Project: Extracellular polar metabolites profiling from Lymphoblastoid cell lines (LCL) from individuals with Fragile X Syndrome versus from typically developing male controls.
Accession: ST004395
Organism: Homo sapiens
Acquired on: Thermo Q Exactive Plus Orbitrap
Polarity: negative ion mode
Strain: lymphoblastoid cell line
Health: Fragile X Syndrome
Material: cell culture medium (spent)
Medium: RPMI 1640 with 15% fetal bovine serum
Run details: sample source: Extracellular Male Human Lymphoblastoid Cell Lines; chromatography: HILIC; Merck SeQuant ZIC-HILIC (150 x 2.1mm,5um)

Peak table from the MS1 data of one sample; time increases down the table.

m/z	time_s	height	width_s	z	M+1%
126.030	705	5.2e4	35	-	-
84.019	705	4.6e4	15	-	-
126.019	705	4.6e4	16	-	-
174.041	705	4.6e4	16	-	-
123.030	705	4.6e4	19	-	-
201.089	705	4.4e4	22	-	-
136.039	706	4.3e4	7	-	-
226.073	707	7.8e4	17	-	-
266.116	707	4.1e4	7	-	-
117.927	709	3.6e5	44	-	-
160.892	710	6.1e4	66	-	-
96.984	710	4.8e4	37	-	-
131.089	713	5.6e4	70	-	-
240.871	715	1.3e5	79	-	-
172.051	715	6.7e4	13	-	-
159.067	716	4.2e5	38	1	11
147.067	716	3.2e5	38	-	-
172.062	716	2.6e5	32	-	-
187.062	716	2.5e5	38	-	-
93.008	716	2.4e5	38	-	-
198.078	716	2.2e5	38	-	-
177.077	716	2.0e5	38	-	-
116.024	716	1.8e5	15	-	-
210.078	716	1.6e5	15	-	-
214.073	716	1.6e5	15	-	-
201.078	716	1.5e5	34	-	-
158.046	716	1.4e5	34	-	-
152.045	716	1.4e5	34	-	-
174.066	716	1.3e5	15	-	-
108.055	716	1.3e5	34	-	-
117.020	716	1.2e5	13	-	-
212.094	716	1.2e5	15	-	-
204.088	716	9.7e4	32	-	-
155.035	716	9.4e4	15	-	-
203.093	716	8.5e4	38	-	-
151.050	716	8.4e4	51	-	-
176.046	716	8.2e4	15	-	-
142.040	716	7.7e4	13	-	-
140.045	716	7.7e4	32	-	-
203.057	716	7.7e4	36	-	-
151.061	716	7.3e4	25	-	-
170.046	716	7.2e4	15	-	-
182.046	716	7.2e4	13	-	-
143.035	716	6.7e4	15	-	-
188.093	716	5.9e4	15	-	-
212.057	716	5.7e4	10	-	-
215.093	716	5.5e4	36	-	-
144.019	716	4.8e4	10	-	-
127.075	716	4.7e4	47	-	-
119.035	716	4.6e4	20	-	-
187.073	716	4.6e4	10	-	-
230.068	717	4.9e4	15	-	-
150.066	718	3.0e5	38	-	-
189.077	718	3.0e5	38	-	-
124.050	718	2.9e5	32	-	-
119.024	718	2.2e5	38	-	-
146.035	718	2.2e5	15	-	-
185.082	718	1.6e5	32	-	-
164.046	718	1.6e5	34	-	-
225.089	718	1.3e5	12	-	-
188.057	718	1.3e5	38	-	-
178.061	718	1.3e5	32	-	-
150.030	718	1.2e5	32	-	-
156.056	718	1.2e5	15	-	-
161.082	718	1.1e5	34	-	-
158.035	718	1.1e5	38	-	-
160.062	718	1.1e5	31	-	-
138.030	718	1.1e5	39	-	-
174.078	718	1.1e5	32	-	-
147.030	718	1.1e5	13	-	-
211.073	718	1.0e5	15	-	-
200.057	718	1.0e5	34	-	-
191.057	718	1.0e5	38	-	-
158.943	718	9.9e4	70	-	-
96.055	718	9.3e4	53	-	-
237.089	718	9.1e4	13	1	4
165.077	718	8.9e4	32	-	-
255.100	718	8.7e4	7	-	-
243.100	718	8.2e4	8	-	-
199.073	718	8.1e4	12	-	-
185.046	718	8.1e4	34	-	-
176.082	718	7.6e4	15	-	-
176.057	718	7.2e4	35	-	-
224.915	718	7.2e4	49	-	-
137.046	718	6.8e4	15	-	-
232.084	718	6.6e4	15	-	-
217.073	718	6.3e4	13	-	-
115.029	718	6.1e4	12	-	-
240.089	718	5.9e4	15	-	-
227.105	718	5.8e4	12	-	-
189.041	718	5.7e4	13	-	-
224.094	718	5.7e4	18	-	-
197.082	718	5.3e4	13	-	-
251.105	718	5.3e4	7	-	-
192.077	718	5.3e4	10	-	-
244.084	718	5.2e4	12	-	-
186.066	718	5.2e4	10	-	-
246.100	718	5.2e4	7	-	-
267.100	718	5.1e4	10	1	6
147.055	718	5.1e4	32	-	-
